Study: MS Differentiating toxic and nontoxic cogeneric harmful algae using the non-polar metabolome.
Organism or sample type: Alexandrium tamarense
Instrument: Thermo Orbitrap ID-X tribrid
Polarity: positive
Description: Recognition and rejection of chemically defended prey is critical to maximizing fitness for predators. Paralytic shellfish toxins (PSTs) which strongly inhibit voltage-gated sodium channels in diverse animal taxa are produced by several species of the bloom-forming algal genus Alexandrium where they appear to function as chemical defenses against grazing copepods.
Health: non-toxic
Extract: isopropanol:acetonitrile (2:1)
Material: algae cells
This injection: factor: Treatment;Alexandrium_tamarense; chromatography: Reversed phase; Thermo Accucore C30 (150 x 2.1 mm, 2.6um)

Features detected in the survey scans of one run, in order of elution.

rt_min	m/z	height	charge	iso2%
3.49	899.672	8.2e5	1	-
3.49	912.656	6.9e5	1	-
3.49	609.451	6.6e5	1	-
3.49	943.662	6.0e5	1	-
3.49	868.618	5.2e5	1	-
3.49	938.672	3.0e5	1	-
3.49	605.478	2.8e5	-	-
3.50	1585.569	2.8e6	2	-
3.50	787.523	2.8e6	1	7
3.50	1568.041	1.8e6	1	47
3.50	638.478	1.2e6	1	19
3.50	813.559	7.3e5	-	-
3.50	1164.723	6.3e5	1	21
3.50	854.602	6.3e5	1	-
3.50	633.452	6.2e5	1	-
3.50	523.472	5.3e5	1	-
3.50	677.489	3.8e5	-	-
3.50	744.520	3.8e5	1	-
3.50	313.274	3.6e5	-	-
3.50	615.441	3.6e5	1	-
3.51	837.584	9.7e5	1	-
3.51	572.467	9.1e5	1	-
3.51	662.478	4.3e5	1	-
3.51	1590.022	4.3e5	1	-
3.51	835.568	4.2e5	-	-
3.51	1976.826	3.5e5	2	-
3.51	847.641	3.2e5	-	-
3.51	1577.057	3.0e5	2	-
3.51	848.645	2.8e5	-	-
3.52	391.284	1.4e6	1	-
3.52	690.531	6.8e5	1	-
3.52	788.526	6.6e5	1	-
3.52	922.677	6.4e5	1	23
3.52	446.818	4.9e5	2	-
3.52	703.511	3.2e5	-	-
3.53	812.556	1.5e6	-	-
3.53	766.547	1.3e6	1	15
3.53	790.483	1.2e6	1	-
3.53	1210.813	5.3e5	1	-
3.53	852.635	3.5e5	1	-
3.53	792.562	2.8e6	1	-
3.53	820.594	4.1e5	1	-
3.54	930.615	6.0e5	1	-
3.54	674.536	3.9e5	1	-
3.54	499.539	3.2e5	-	-
3.54	938.708	2.9e5	1	-
3.54	718.562	2.9e5	-	-
3.56	858.573	1.0e6	1	-
3.56	736.594	5.0e5	-	-
3.56	767.542	4.8e5	-	-
3.57	423.431	6.7e5	-	-
3.57	592.913	4.6e5	-	-
3.58	1094.683	2.0e6	1	-
3.59	842.578	1.9e6	1	-
3.59	808.049	9.8e5	-	-
3.59	821.270	8.1e5	-	-
3.59	813.606	7.3e5	-	-
3.59	770.593	6.9e5	1	-
3.59	822.285	4.7e5	-	-
3.59	673.519	4.0e5	-	-
3.59	203.780	3.2e5	-	-
3.60	490.447	2.7e6	1	-
3.60	173.448	1.5e6	-	-
3.60	807.574	1.4e6	1	-
3.60	812.603	7.8e5	-	-
3.60	1851.314	4.2e5	-	-
3.60	809.038	3.7e5	-	-
3.61	883.533	7.4e5	-	-
3.61	869.601	6.0e5	-	-
3.61	750.528	4.7e5	-	-
3.61	679.491	3.9e5	-	-
3.62	654.509	2.1e6	1	-
3.62	173.449	1.3e6	-	-
3.62	609.452	6.3e5	1	-
3.62	905.515	5.8e5	-	-
3.62	1239.878	5.8e5	-	-
3.62	624.507	3.9e5	-	-
3.63	335.258	3.8e5	-	-
3.63	1355.946	3.7e5	-	-
3.64	770.578	2.0e6	1	-
3.64	563.467	5.3e5	1	-
3.64	1477.080	5.1e5	1	-
3.64	1472.016	4.3e5	-	-
3.64	1635.094	4.1e5	1	-
3.64	602.478	3.5e5	-	-
3.64	576.466	1.8e6	1	-
3.64	632.528	1.1e6	1	-
3.64	907.558	9.9e5	1	-
3.64	553.390	9.2e5	1	-
3.64	939.512	5.8e5	1	-
3.64	907.608	4.7e5	1	-
3.64	952.616	3.8e5	-	-
3.64	1499.062	3.6e5	1	-
3.64	604.461	3.6e5	-	-
3.65	1495.085	1.2e6	1	56
3.65	618.513	1.2e6	1	-
3.65	851.599	7.0e5	-	-
3.65	936.587	5.6e5	1	-
3.65	625.444	3.9e5	-	-
3.65	1036.618	3.6e5	-	-
